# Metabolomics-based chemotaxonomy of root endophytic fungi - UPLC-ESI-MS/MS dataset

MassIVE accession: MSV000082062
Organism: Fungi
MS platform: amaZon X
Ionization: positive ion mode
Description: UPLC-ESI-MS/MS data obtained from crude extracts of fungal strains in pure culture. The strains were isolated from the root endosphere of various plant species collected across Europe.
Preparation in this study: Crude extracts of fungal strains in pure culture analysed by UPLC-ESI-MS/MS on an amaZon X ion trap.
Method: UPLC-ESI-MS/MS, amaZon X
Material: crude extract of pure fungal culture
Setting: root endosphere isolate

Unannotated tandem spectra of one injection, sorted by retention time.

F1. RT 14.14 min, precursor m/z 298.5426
281.199 100
280.092 10
279.122 94
275.991 36
270.310 62
268.205 64
265.178 31
254.990 41
254.267 48
252.147 43
251.240 19
243.303 23
225.116 43
215.991 32
215.084 15
206.053 44
198.866 25
187.113 37
179.833 18
177.147 34
173.145 23
125.057 32

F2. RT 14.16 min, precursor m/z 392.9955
376.287 5
375.316 9
323.163 1
309.113 2
291.183 2
281.147 13
280.040 6
279.069 32
278.034 1
267.143 5
261.070 3
260.735 12
259.862 7
249.128 3
228.161 1
168.054 2
167.040 25
150.992 2
150.017 12
149.023 100
113.089 8

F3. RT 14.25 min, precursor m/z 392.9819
376.312 4
375.249 13
291.179 8
281.160 10
280.097 6
279.874 7
279.056 61
269.164 3
268.188 3
267.138 7
266.138 5
260.917 10
260.281 10
259.743 4
227.123 5
215.117 3
211.046 4
195.114 5
166.981 20
150.029 15
149.014 100
112.991 7

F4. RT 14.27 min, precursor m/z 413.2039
399.713 5
396.447 18
395.296 12
394.233 26
393.255 55
345.427 5
335.234 10
313.193 5
309.243 6
302.051 8
301.069 100
289.865 6
285.042 9
283.104 5
271.143 5
267.177 8
263.865 8
227.139 6
197.143 5
188.993 16
170.967 11
157.119 6

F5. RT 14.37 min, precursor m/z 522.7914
517.147 2
504.458 4
480.428 2
477.217 2
475.191 3
473.292 3
453.241 2
447.077 3
411.336 4
392.112 2
391.124 2
378.241 2
365.126 3
364.397 3
349.960 2
299.352 24
298.353 100
270.307 73
268.304 5
264.959 2
205.084 2
184.053 3

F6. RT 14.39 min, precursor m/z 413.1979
403.982 11
396.208 13
395.323 21
395.054 12
394.145 15
393.380 14
393.215 32
391.376 14
385.254 16
377.441 17
355.258 18
323.367 11
309.158 15
302.075 22
301.121 100
300.184 17
284.119 12
263.239 16
256.239 11
231.080 14
217.118 11
189.068 17

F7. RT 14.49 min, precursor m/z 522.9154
506.316 7
505.240 15
503.365 15
479.315 11
478.350 8
477.325 27
461.395 10
433.332 7
365.217 18
351.175 11
339.062 8
329.074 7
323.174 10
322.086 9
321.137 8
298.362 100
297.106 7
283.253 16
271.284 17
270.330 74
255.060 11
240.103 8

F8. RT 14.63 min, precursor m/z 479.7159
462.405 21
461.261 37
460.264 29
459.365 22
458.404 34
457.900 19
435.218 33
425.334 17
415.316 16
407.273 16
354.016 28
335.134 16
324.147 16
323.162 16
311.132 16
296.116 15
283.195 47
271.084 22
265.242 18
239.145 27
197.047 100
172.050 16

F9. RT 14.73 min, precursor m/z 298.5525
284.866 13
282.241 33
280.987 96
280.005 35
268.208 7
253.896 13
253.022 36
251.048 3
250.916 12
242.116 25
241.116 28
235.011 3
226.147 15
199.983 46
197.209 20
186.928 100
180.084 29
175.053 21
163.084 8
153.053 20
146.866 22
133.115 21

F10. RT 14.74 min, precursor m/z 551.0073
535.475 9
535.252 27
534.372 2
533.266 4
532.441 2
506.254 2
505.195 4
503.086 3
491.340 5
482.210 3
467.307 2
465.160 7
463.186 3
462.285 2
393.382 5
393.103 6
385.225 2
343.215 4
299.366 19
298.373 100
297.140 3
227.193 3

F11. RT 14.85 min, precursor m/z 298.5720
281.032 39
280.082 74
279.232 62
269.335 27
255.178 28
254.770 7
236.772 15
233.178 28
219.040 2
209.115 8
206.891 5
199.060 19
196.991 23
187.019 100
178.834 59
177.010 2
167.021 17
153.116 35
150.990 27
123.115 15
118.990 28
107.048 35

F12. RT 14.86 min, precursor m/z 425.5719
409.333 17
408.385 53
408.086 31
407.286 100
406.262 19
382.331 25
380.266 33
379.261 57
378.280 28
367.210 25
365.146 26
352.178 16
342.304 21
326.178 20
301.107 20
282.147 19
271.263 19
261.209 28
244.246 17
238.981 21
203.022 19
178.147 18

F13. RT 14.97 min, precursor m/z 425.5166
423.212 38
408.325 63
407.309 61
407.089 100
406.354 41
405.411 17
389.132 16
380.282 53
379.203 42
378.301 66
369.258 32
368.350 19
367.232 24
366.290 19
365.174 92
341.222 19
263.102 29
244.301 28
239.133 28
231.123 22
196.125 18
195.096 39

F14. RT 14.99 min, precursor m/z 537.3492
520.266 6
517.375 5
497.223 31
493.396 5
492.283 8
491.405 20
490.210 5
477.249 5
474.367 4
467.150 4
425.224 5
421.165 8
371.054 5
336.266 4
331.124 5
297.248 7
256.164 15
255.152 100
251.166 9
213.098 13
197.091 12
195.039 13

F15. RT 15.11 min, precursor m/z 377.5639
307.247 11
297.244 9
294.187 24
293.206 100
283.190 20
253.148 38
252.118 10
251.120 51
225.150 12
223.159 15
212.097 11
211.225 9
209.126 18
199.134 12
197.072 31
195.141 16
185.087 12
183.079 11
171.068 72
159.120 46
157.091 35
155.115 10

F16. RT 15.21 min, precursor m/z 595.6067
579.547 2
579.302 2
578.289 5
577.181 3
551.024 3
510.130 2
509.230 11
491.805 2
483.772 2
453.312 3
423.287 2
419.255 3
347.149 2
324.366 2
314.237 13
313.140 100
279.071 2
272.157 5
271.102 15
256.090 5
255.161 28
213.131 7

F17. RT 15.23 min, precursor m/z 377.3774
349.260 9
321.187 8
307.193 14
294.188 12
293.164 100
283.204 19
265.167 11
253.187 26
252.163 12
251.169 49
250.166 11
249.121 28
237.159 13
227.158 10
223.113 9
211.103 8
209.126 10
199.118 11
195.078 20
183.045 10
171.098 12
157.118 16

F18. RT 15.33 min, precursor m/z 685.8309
683.381 37
669.616 63
667.084 36
649.369 52
641.147 41
640.331 100
630.241 30
627.365 56
615.334 48
597.490 24
581.303 38
553.303 43
552.272 28
545.022 44
515.264 89
489.147 31
419.147 39
405.232 40
391.303 31
344.303 26
298.992 43
237.147 20

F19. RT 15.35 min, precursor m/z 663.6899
609.298 2
608.308 31
607.780 2
607.368 100
553.289 5
552.317 41
551.305 86
497.275 6
496.264 16
495.275 27
489.377 5
405.206 1

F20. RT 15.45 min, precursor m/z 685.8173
676.553 32
668.320 56
657.460 25
622.271 24
618.460 45
616.449 60
597.294 86
595.334 19
570.396 35
553.459 32
551.115 48
541.210 38
529.085 23
515.356 65
480.116 27
459.125 100
388.178 29
372.209 31
367.116 54
357.210 51
258.855 31
194.991 62

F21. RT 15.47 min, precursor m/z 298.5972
280.979 58
279.928 24
279.272 22
278.207 3
273.985 5
270.299 100
255.146 7
253.206 15
252.963 32
252.741 14
252.053 8
251.125 17
238.241 31
236.083 4
227.115 7
209.209 7
199.079 2
188.989 8
186.955 4
183.147 19
179.955 11
132.990 7

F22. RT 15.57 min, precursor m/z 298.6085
280.275 100
280.053 26
279.209 81
268.279 51
255.274 27
254.866 26
254.131 59
252.240 14
243.990 30
241.116 44
233.088 15
231.022 48
226.053 30
219.147 20
213.195 26
212.958 13
186.958 28
163.146 20
159.163 19
156.053 28
155.114 15
153.055 64

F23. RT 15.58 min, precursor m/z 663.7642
629.252 1
609.307 1
608.868 1
608.325 29
607.338 100
553.284 6
552.923 1
552.267 36
551.285 90
550.405 1
549.237 1
544.348 1
543.362 4
497.239 7
496.264 21
495.255 27
481.272 2
405.274 1
336.097 1

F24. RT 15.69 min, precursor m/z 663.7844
645.321 3
644.922 2
609.306 3
609.107 2
608.322 34
607.801 2
607.331 100
603.318 2
553.277 6
552.274 38
551.289 100
549.198 5
543.366 11
497.361 2
497.219 3
496.281 17
495.294 27
482.174 2
481.310 2
411.261 2
336.131 5
218.141 3

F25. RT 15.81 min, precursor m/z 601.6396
599.548 2
599.358 7
584.403 3
560.414 3
558.337 2
557.224 2
546.433 4
545.402 7
543.351 2
523.679 2
487.308 2
471.326 6
460.338 3
459.345 13
416.223 2
415.212 2
350.104 15
349.162 100
333.053 2
304.240 2
293.076 3
251.033 2

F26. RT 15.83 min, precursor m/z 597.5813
595.490 35
581.185 10
580.412 43
579.741 26
579.360 100
578.998 7
578.764 14
578.126 8
577.439 13
555.928 8
548.325 22
547.342 37
533.399 7
520.427 16
511.265 9
509.104 10
371.208 7
343.046 8
318.396 7
317.175 52
243.105 7
227.166 10

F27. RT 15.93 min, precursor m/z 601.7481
599.487 3
571.245 2
563.396 3
561.335 2
560.367 2
557.386 3
557.045 2
545.390 7
515.084 3
485.294 3
471.372 4
461.272 4
460.440 6
460.213 4
459.341 14
439.193 3
434.242 2
415.276 5
364.241 3
351.114 4
350.196 19
349.153 100

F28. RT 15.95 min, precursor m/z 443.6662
441.292 24
428.362 23
427.270 57
425.252 55
424.993 20
424.408 47
403.151 22
399.273 46
397.286 33
385.334 44
384.274 20
381.157 18
371.099 22
323.233 19
315.085 37
271.185 40
263.189 19
261.135 100
217.053 21
205.073 22
189.961 22
174.990 19

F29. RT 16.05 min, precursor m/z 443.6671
427.264 60
426.340 16
425.306 20
424.984 28
409.339 13
399.190 34
397.206 43
385.281 29
383.324 22
339.337 13
335.155 18
330.123 12
315.184 23
311.289 24
309.362 24
283.169 16
271.117 33
261.067 100
177.091 16
165.100 14
164.128 11
163.022 13

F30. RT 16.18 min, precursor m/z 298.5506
280.096 24
271.053 27
254.297 4
253.086 100
247.053 35
243.209 19
236.084 22
233.235 4
224.959 24
212.926 16
198.917 1
186.990 16
171.084 46
169.073 1
151.113 14
139.053 5
123.922 3
114.143 47

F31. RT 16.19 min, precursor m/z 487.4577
485.292 11
471.311 15
467.220 14
446.298 9
445.236 100
444.323 9
442.400 14
441.327 36
433.278 11
429.285 27
404.397 7
367.251 10
317.285 7
315.146 8
314.982 15
305.133 71
293.134 7
286.976 7
264.177 10
255.163 10
221.163 9
200.967 8

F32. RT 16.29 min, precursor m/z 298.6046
279.803 18
269.303 19
268.308 100
253.174 13
253.093 29
252.801 17
252.080 4
208.991 29
186.866 19
186.022 39
169.083 9
100.104 17

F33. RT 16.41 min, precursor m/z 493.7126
472.366 1
457.305 1
449.345 2
447.194 3
442.452 1
436.381 1
435.301 1
383.192 4
382.277 28
381.246 100
270.123 2
269.071 15
265.208 1

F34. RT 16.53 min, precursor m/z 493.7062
477.378 8
475.457 9
475.008 4
474.385 10
472.210 9
450.314 4
449.236 14
448.365 5
447.384 15
439.117 5
437.253 5
435.511 4
419.197 5
413.301 4
382.280 17
381.238 100
373.336 5
329.225 4
269.078 18
265.243 9
243.086 6
199.117 4

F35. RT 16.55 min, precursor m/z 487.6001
471.253 19
470.300 17
446.149 22
445.456 17
445.186 85
443.188 16
441.386 40
441.120 20
440.502 22
430.220 18
429.321 71
427.223 14
423.211 15
375.200 14
315.241 15
315.071 29
311.089 17
306.105 16
305.117 100
265.179 90
264.170 17
244.138 18

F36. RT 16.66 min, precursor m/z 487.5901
485.290 9
470.250 10
469.247 21
468.325 16
446.237 25
445.286 100
441.267 44
431.259 10
430.226 11
429.307 35
413.178 12
375.151 10
367.287 11
354.146 10
315.100 23
306.060 8
305.277 7
305.061 32
265.118 56
264.188 10
220.022 9
163.094 8

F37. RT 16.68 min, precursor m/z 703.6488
701.379 100
685.339 33
683.381 33
667.928 16
663.302 17
660.279 30
656.396 18
603.253 23
592.285 18
591.298 66
574.315 17
573.424 23
569.352 41
545.353 17
504.329 25
503.254 44
501.365 15
477.261 28
419.106 43
364.159 88
315.024 16
232.072 17

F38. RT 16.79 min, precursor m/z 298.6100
281.146 17
279.159 30
270.244 87
268.334 57
256.965 16
256.147 29
253.066 87
251.929 43
251.135 85
243.053 32
242.136 3
227.178 50
220.886 4
210.022 100
186.981 4
175.116 15
163.082 16
145.052 22
139.136 13
133.122 50

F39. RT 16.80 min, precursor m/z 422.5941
405.314 2
377.259 8
365.291 2
364.249 3
352.253 2
351.281 8
350.259 12
341.212 2
338.255 5
337.268 34
336.253 100
323.302 3
322.247 8
321.121 3
296.205 3
195.092 11
177.059 2
162.178 3
148.124 11
135.129 2
134.132 13
120.139 2

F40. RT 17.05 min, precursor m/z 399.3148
383.105 23
382.334 54
380.425 15
372.272 14
371.257 16
356.258 13
353.149 22
352.271 20
341.233 28
311.254 50
299.105 100
281.158 13
253.267 35
240.170 17
235.022 12
229.050 20
227.109 20
217.029 19
198.980 69
155.097 12
153.992 15
147.013 12

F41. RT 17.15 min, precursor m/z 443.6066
441.241 16
426.307 25
425.290 55
424.262 22
422.209 17
415.207 17
399.307 24
399.085 57
398.327 20
397.216 56
385.396 13
385.166 26
371.278 31
357.203 21
337.339 14
325.330 14
315.172 25
311.269 20
271.142 41
261.082 100
147.125 15
133.131 16

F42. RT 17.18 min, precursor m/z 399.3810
382.234 14
381.089 24
380.268 20
379.184 28
371.181 15
369.277 21
352.970 14
341.225 35
328.178 16
327.303 42
311.304 33
299.088 100
298.238 20
296.250 35
283.282 20
279.210 14
240.231 19
238.146 14
231.073 16
217.028 35
199.029 29
145.040 14

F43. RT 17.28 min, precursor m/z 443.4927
427.228 16
426.410 40
425.212 29
424.256 38
413.247 20
403.136 21
399.233 23
398.996 38
398.184 20
397.113 19
387.236 25
385.345 25
383.213 21
315.661 16
309.354 26
287.305 15
283.214 23
273.050 16
262.962 16
261.078 100
231.090 19
216.949 18

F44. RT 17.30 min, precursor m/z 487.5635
485.386 42
471.299 31
470.282 10
469.442 28
468.358 9
446.262 19
445.256 96
443.118 14
441.240 37
440.997 13
431.251 13
429.297 36
426.386 11
373.155 10
371.112 9
367.295 10
319.161 11
316.188 9
315.072 31
306.162 14
305.143 100
244.147 10

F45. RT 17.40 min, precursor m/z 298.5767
282.240 14
281.020 16
280.241 31
279.017 3
270.272 26
268.210 14
265.178 17
261.115 8
255.206 14
254.248 100
253.240 24
245.183 24
236.959 20
186.960 19
180.049 3
168.147 31
158.177 5

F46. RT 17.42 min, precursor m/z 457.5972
449.312 27
448.266 27
441.266 94
439.313 34
427.805 26
422.303 36
421.217 38
417.190 60
413.259 30
401.215 59
399.285 65
330.219 74
329.747 43
329.173 100
328.710 42
328.199 78
315.244 28
301.148 33
283.216 42
275.145 34
265.330 59
261.145 66

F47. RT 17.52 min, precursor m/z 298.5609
282.209 34
280.241 48
279.346 44
256.209 32
254.766 71
254.286 12
254.070 77
253.044 96
249.147 42
243.080 5
241.087 30
239.053 22
236.084 100
231.057 31
221.145 26
214.922 8
213.272 22
198.959 49
186.959 34
186.018 12
180.116 32
111.107 99

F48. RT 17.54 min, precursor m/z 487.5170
485.320 33
478.977 10
471.362 26
470.391 22
469.268 19
468.256 9
467.192 21
451.249 10
446.233 24
445.219 100
442.224 14
441.176 28
430.309 14
429.240 16
427.213 10
367.276 19
315.199 19
305.115 51
297.147 10
265.237 16
256.286 12
244.132 11

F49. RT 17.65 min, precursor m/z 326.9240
309.348 23
303.890 61
301.751 75
299.170 61
298.116 24
292.165 29
291.205 38
286.178 29
284.177 26
279.137 53
277.075 26
256.785 55
251.053 29
233.973 25
229.030 38
213.103 33
210.041 32
187.185 100
181.104 36
175.056 29
159.139 27
101.026 26

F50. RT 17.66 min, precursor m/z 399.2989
394.094 24
383.116 30
381.186 30
379.301 26
378.209 30
376.203 31
375.687 27
375.442 24
374.961 44
371.727 29
354.690 23
353.281 46
352.311 32
327.317 58
311.241 25
299.125 100
296.267 43
294.147 31
253.094 34
239.142 29
217.042 23
199.107 56

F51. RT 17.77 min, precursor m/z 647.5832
630.381 13
629.304 36
619.365 7
611.238 6
604.280 13
603.270 32
601.317 10
592.390 16
591.313 43
585.184 7
575.279 7
557.280 12
535.271 6
442.303 27
441.284 100
386.182 6
385.241 41
367.102 5
347.215 14
329.128 22
291.096 29
235.079 17

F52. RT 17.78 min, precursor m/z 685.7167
683.394 2
682.024 3
669.529 7
668.629 88
667.636 53
666.677 100
666.210 3
664.250 3
663.040 2
651.649 3
650.621 13
649.625 3
648.644 3
648.413 3
640.330 2
638.330 3
632.650 7
618.649 3
599.294 2
430.091 3
429.109 3
428.999 9

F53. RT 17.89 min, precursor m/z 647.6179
630.204 6
629.316 15
611.299 4
604.382 6
603.267 20
601.345 7
592.334 27
591.361 45
557.222 6
535.199 7
443.236 5
442.268 29
441.276 100
403.205 5
386.203 8
385.206 32
347.176 12
330.164 4
329.116 14
291.046 12
273.083 4
235.071 11

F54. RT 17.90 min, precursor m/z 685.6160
683.417 2
675.397 2
669.535 3
668.628 98
667.886 4
667.644 45
666.967 3
666.671 100
650.621 18
649.751 5
648.614 5
641.217 2
640.281 2
632.632 4
630.694 2
630.477 2
620.501 2
597.274 2
429.085 6
384.385 2
355.055 3
282.299 6

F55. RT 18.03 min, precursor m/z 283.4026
273.015 6
265.244 25
263.834 12
259.769 7
258.848 7
257.925 6
247.223 20
241.805 9
221.030 10
220.160 9
219.867 21
213.236 5
212.173 12
208.138 5
206.892 5
205.881 7
204.932 12
203.918 6
203.005 53
201.986 64
193.135 7
183.994 100

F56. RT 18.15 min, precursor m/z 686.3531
669.618 41
668.620 100
668.020 2
667.653 48
667.174 1
666.685 88
655.217 2
651.594 10
650.622 15
649.707 2
649.520 2
648.696 3
648.562 7
633.594 2
632.625 5
630.622 2
430.985 2
429.099 2
386.354 2
357.130 2
283.309 2
282.289 8

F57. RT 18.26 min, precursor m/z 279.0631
276.808 44
276.297 14
275.941 16
272.264 18
258.938 40
257.976 30
250.941 13
239.113 13
234.024 20
220.090 30
219.069 36
218.086 16
214.073 13
209.077 36
208.082 100
179.108 22
176.965 24
151.119 13
149.098 37
137.078 13
135.128 18
121.130 19

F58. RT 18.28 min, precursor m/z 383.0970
380.859 17
378.774 17
378.116 16
373.201 16
370.860 18
365.096 21
364.293 26
361.373 19
360.724 20
336.143 36
335.125 29
325.398 17
305.794 20
303.777 20
303.117 20
301.906 32
301.352 16
299.959 37
296.053 22
283.918 100
283.045 43
232.748 16

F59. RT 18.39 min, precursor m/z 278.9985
276.823 57
275.940 57
274.766 15
272.053 12
269.868 13
268.001 24
262.001 15
260.162 23
258.997 30
258.009 30
255.897 13
253.753 17
219.035 28
208.065 100
205.075 19
191.094 19
177.042 12
163.107 13
149.021 18
135.072 12
131.084 13
121.142 11

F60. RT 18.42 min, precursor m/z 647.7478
631.280 17
630.218 39
629.240 93
624.203 13
620.245 20
604.229 27
603.275 100
602.347 17
601.420 12
592.330 20
591.486 14
591.255 22
585.216 15
566.271 14
557.303 34
528.348 18
527.387 40
442.224 18
441.281 66
385.285 21
347.177 16
329.228 13
